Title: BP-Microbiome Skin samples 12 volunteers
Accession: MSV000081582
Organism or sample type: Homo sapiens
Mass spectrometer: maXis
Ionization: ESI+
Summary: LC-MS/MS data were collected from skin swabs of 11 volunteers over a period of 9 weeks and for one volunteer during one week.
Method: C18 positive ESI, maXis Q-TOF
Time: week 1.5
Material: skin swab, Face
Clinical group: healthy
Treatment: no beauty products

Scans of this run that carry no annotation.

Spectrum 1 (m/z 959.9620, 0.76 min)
TOP, >50%: m/z 959.9690
HIGH, 20-50%: m/z 283.8920 / 602.7842 / 818.4810 / 885.0803
MID, 5-20%: m/z 127.1286 / 190.8724 / 192.9268 / 257.1570 / 323.8435 / 347.8148 / 362.8824 / 363.7957 / 430.8710 / 438.2433 / 498.7227 / 509.6903 / 533.6951 / 570.6594 / 749.4872 / 787.5661 / 790.0786 / 798.0670 / 819.6132 / 830.7832 / 843.5294 / 852.8275 / 874.6548 / 906.4998 / 916.5289 / 933.5369 / 933.9500 / 947.4248 / 949.4023 / 957.9883
LOW, <5%: m/z 933.4883

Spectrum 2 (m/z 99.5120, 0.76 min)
TOP, >50%: m/z 87.0041 / 96.0089
HIGH, 20-50%: m/z 79.0155 / 97.0093
MID, 5-20%: m/z 82.0176 / 87.9993 / 89.0036 / 90.0060 / 97.0307

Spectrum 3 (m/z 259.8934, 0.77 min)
TOP, >50%: m/z 113.9676 / 200.8737 / 243.1354 / 259.8931
HIGH, 20-50%: m/z 188.0812 / 236.8958

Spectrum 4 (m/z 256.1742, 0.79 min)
TOP, >50%: m/z 133.0850 / 239.1478
HIGH, 20-50%: m/z 89.0656 / 134.0891 / 151.1024 / 231.9254 / 238.7780 / 239.0976 / 239.1867 / 240.1464
MID, 5-20%: m/z 239.0392 / 240.2764 / 240.3041

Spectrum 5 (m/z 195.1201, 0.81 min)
TOP, >50%: m/z 133.0896 / 195.1204
HIGH, 20-50%: m/z 89.0616 / 107.0695 / 136.0784 / 140.1152 / 154.9682 / 177.1017
MID, 5-20%: m/z 153.0292
LOW, <5%: m/z 158.8754

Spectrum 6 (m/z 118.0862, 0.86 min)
TOP, >50%: m/z 118.0857
HIGH, 20-50%: m/z 100.0366

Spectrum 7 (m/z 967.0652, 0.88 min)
TOP, >50%: m/z 790.0118 / 922.0060
HIGH, 20-50%: m/z 228.9074 / 229.1210 / 236.9687 / 245.9296 / 246.9219 / 247.9351 / 248.1104 / 321.9174 / 345.1645 / 413.9194 / 445.8158 / 454.9835 / 455.9424 / 515.0170 / 544.9168 / 565.9381 / 569.0969 / 629.8064 / 682.8072 / 723.0444 / 731.4075 / 731.9184 / 752.9620 / 764.8239 / 765.8083 / 775.8645 / 922.1266 / 923.7452 / 933.2191
MID, 5-20%: m/z 481.0126 / 665.7724 / 677.9537 / 886.6583 / 921.5834

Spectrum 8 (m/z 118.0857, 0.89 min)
TOP, >50%: m/z 118.0854
HIGH, 20-50%: m/z 101.0272

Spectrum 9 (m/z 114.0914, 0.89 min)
TOP, >50%: m/z 114.0896
HIGH, 20-50%: m/z 75.2083 / 79.0525
MID, 5-20%: m/z 97.0665

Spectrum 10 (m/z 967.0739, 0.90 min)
TOP, >50%: m/z 922.0079
HIGH, 20-50%: m/z 128.0333 / 256.9589 / 307.1460 / 311.3796 / 383.9232 / 451.9441 / 565.9562 / 589.4791 / 597.1638 / 630.9495 / 657.9731 / 678.0004 / 703.0060 / 716.9103 / 785.7357 / 789.9989 / 814.2761 / 827.0041 / 883.9257 / 914.3798 / 922.2173 / 923.0391 / 923.1231 / 964.6769
MID, 5-20%: m/z 311.9306 / 584.9027 / 597.1978 / 637.9497 / 638.9393 / 644.8068 / 652.7668 / 825.9011 / 922.9990 / 923.0173 / 923.9991

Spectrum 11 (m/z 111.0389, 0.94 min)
TOP, >50%: m/z 88.0235 / 99.0141 / 109.0451
HIGH, 20-50%: m/z 100.0307

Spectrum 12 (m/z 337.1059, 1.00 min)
TOP, >50%: m/z 90.0625 / 139.0512 / 151.0950 / 247.0221 / 319.2872 / 337.1093
HIGH, 20-50%: m/z 82.0265 / 107.0674 / 137.0215 / 208.0823
MID, 5-20%: m/z 96.8747

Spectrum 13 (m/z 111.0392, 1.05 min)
TOP, >50%: m/z 98.5107 / 107.5123
HIGH, 20-50%: m/z 90.5273 / 97.0216 / 99.4114 / 99.6275 / 108.5372

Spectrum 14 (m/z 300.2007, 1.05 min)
TOP, >50%: m/z 283.1732
HIGH, 20-50%: m/z 133.0851 / 134.0915 / 177.1145 / 203.1085 / 211.1275 / 239.1468 / 283.2257 / 283.2661 / 283.7512 / 284.1685
MID, 5-20%: m/z 255.0508 / 284.1297

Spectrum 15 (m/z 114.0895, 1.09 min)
TOP, >50%: m/z 114.0911
HIGH, 20-50%: m/z 83.0397
MID, 5-20%: m/z 97.9638

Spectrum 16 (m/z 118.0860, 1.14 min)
TOP, >50%: m/z 118.0856
MID, 5-20%: m/z 117.9253

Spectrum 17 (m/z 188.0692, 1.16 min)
TOP, >50%: m/z 146.0605 / 188.0663
HIGH, 20-50%: m/z 117.0699 / 118.0614 / 143.9962 / 144.0834 / 151.9809 / 153.0218 / 165.9665 / 171.0683 / 171.0969 / 185.9822

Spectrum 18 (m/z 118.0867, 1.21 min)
TOP, >50%: m/z 118.0842
MID, 5-20%: m/z 117.9276 / 117.9621 / 118.4549

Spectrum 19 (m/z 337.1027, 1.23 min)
TOP, >50%: m/z 121.0393 / 161.0050 / 249.1107 / 290.8813
HIGH, 20-50%: m/z 279.0657

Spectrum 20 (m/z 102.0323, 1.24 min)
TOP, >50%: m/z 88.0217
HIGH, 20-50%: m/z 79.0173

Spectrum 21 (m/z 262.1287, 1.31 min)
TOP, >50%: m/z 111.1163 / 211.1361 / 225.8949 / 227.1246 / 233.1015
HIGH, 20-50%: m/z 262.1309
MID, 5-20%: m/z 192.0936

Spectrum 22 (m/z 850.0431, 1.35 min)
TOP, >50%: m/z 299.9318 / 808.0107
HIGH, 20-50%: m/z 230.9242 / 249.0540 / 254.9712 / 306.3454 / 361.9131 / 363.8255 / 427.2180 / 434.8161 / 451.9612 / 487.0925 / 543.9756 / 572.8025 / 606.1510 / 645.0142 / 656.0066 / 675.9886 / 691.8450 / 732.6721 / 741.9999 / 749.8510 / 807.0090 / 808.9867
MID, 5-20%: m/z 320.9376 / 523.9434 / 564.9033 / 567.7276 / 719.5799 / 809.1460

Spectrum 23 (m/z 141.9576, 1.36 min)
TOP, >50%: m/z 88.9491 / 114.9714 / 116.9666 / 123.0769 / 123.1192
HIGH, 20-50%: m/z 107.0860 / 125.0925
MID, 5-20%: m/z 91.1164

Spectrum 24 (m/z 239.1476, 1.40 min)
TOP, >50%: m/z 133.0819
HIGH, 20-50%: m/z 89.0616 / 95.0481 / 131.0835 / 156.9992 / 163.0977 / 195.1141 / 223.1157 / 239.1469

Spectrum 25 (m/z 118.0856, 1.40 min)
TOP, >50%: m/z 118.0846
MID, 5-20%: m/z 117.0548

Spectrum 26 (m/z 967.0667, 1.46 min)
TOP, >50%: m/z 922.0049
HIGH, 20-50%: m/z 287.9589
MID, 5-20%: m/z 175.9861 / 229.9162 / 250.9147 / 321.9390 / 394.7612 / 586.9673 / 634.3849 / 634.8707 / 677.9582 / 678.9793 / 681.8002 / 683.4415 / 760.0706 / 763.8459 / 790.0103 / 844.2730 / 857.7447 / 865.3069 / 872.8905 / 887.4758 / 918.5809 / 920.0396 / 922.9954 / 923.0993 / 923.9995 / 924.0417 / 927.9496 / 931.5685
LOW, <5%: m/z 288.0804 / 918.6472 / 924.4467

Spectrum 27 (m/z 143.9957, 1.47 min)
TOP, >50%: m/z 104.0244 / 108.9931 / 124.9746

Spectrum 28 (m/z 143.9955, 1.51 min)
TOP, >50%: m/z 84.9638 / 111.0430 / 116.9667 / 127.0815
HIGH, 20-50%: m/z 108.9082 / 126.0951

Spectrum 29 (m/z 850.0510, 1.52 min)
TOP, >50%: m/z 808.0008
HIGH, 20-50%: m/z 236.9629 / 246.9285 / 319.9520 / 329.9752 / 451.9531 / 488.0190 / 618.1773 / 635.8735 / 647.7288 / 675.9684 / 732.2368 / 748.9263 / 774.8084 / 803.9009 / 808.0886 / 808.4955 / 808.9979 / 809.0220 / 812.7462 / 847.8936 / 848.0731 / 850.0530
MID, 5-20%: m/z 228.9138 / 319.9272 / 694.8240 / 746.4204 / 808.9780 / 826.5479

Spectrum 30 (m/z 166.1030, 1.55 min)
TOP, >50%: m/z 84.9601 / 85.0645 / 87.0451 / 107.0469 / 137.1333 / 143.9818 / 144.9640 / 151.0755 / 151.0975
